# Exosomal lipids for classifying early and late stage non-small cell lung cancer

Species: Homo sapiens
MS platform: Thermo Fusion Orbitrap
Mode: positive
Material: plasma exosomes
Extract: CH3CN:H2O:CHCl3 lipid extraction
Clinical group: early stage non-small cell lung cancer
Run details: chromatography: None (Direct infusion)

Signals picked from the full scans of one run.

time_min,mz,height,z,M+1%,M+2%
4.61,204.089,1.4e4,-,-,-
4.61,200.062,1.5e3,-,-,-
4.61,1204.055,6.7e2,-,-,-
4.61,201.077,2.1e2,-,-,-
4.71,202.082,1.1e3,-,-,-
4.71,202.073,1.0e3,-,-,-
4.71,1203.635,6.5e2,-,-,-
4.71,1203.657,6.5e2,-,-,-
4.71,203.088,4.0e2,-,-,-
4.71,202.046,3.1e2,-,-,-
4.80,951.064,3.3e2,-,-,-
4.90,173.449,3.3e3,-,-,-
4.90,219.080,9.4e2,-,-,-
4.90,190.073,9.3e2,-,-,-
4.90,202.048,4.9e2,-,-,-
4.90,202.109,4.3e2,-,-,-
4.90,191.086,3.7e2,-,-,-
4.90,165.070,3.0e2,-,-,-
4.90,202.090,2.9e2,-,-,-
4.90,206.105,2.7e2,-,-,-
5.00,202.078,7.6e5,-,-,-
5.00,205.092,1.0e3,-,-,-
5.10,205.097,1.9e3,-,-,-
5.10,202.081,1.5e3,-,-,-
5.10,202.083,7.4e2,-,-,-
5.10,178.078,6.4e2,-,-,-
5.10,202.108,4.0e2,-,-,-
5.10,202.087,3.0e2,-,-,-
5.48,288.290,7.9e7,-,-,-
5.48,502.374,1.6e6,-,-,-
5.48,678.479,1.5e6,1,33,-
5.48,590.426,1.4e6,1,34,-
5.48,372.222,3.7e5,-,-,-
5.57,548.504,1.5e8,-,-,-
5.57,550.510,9.7e6,1,12,-
5.57,546.400,1.6e6,1,28,-
5.57,634.453,1.6e6,1,33,-
5.57,290.296,1.2e6,-,-,-
5.57,458.348,1.2e6,-,-,-
5.57,722.505,1.1e6,1,38,-
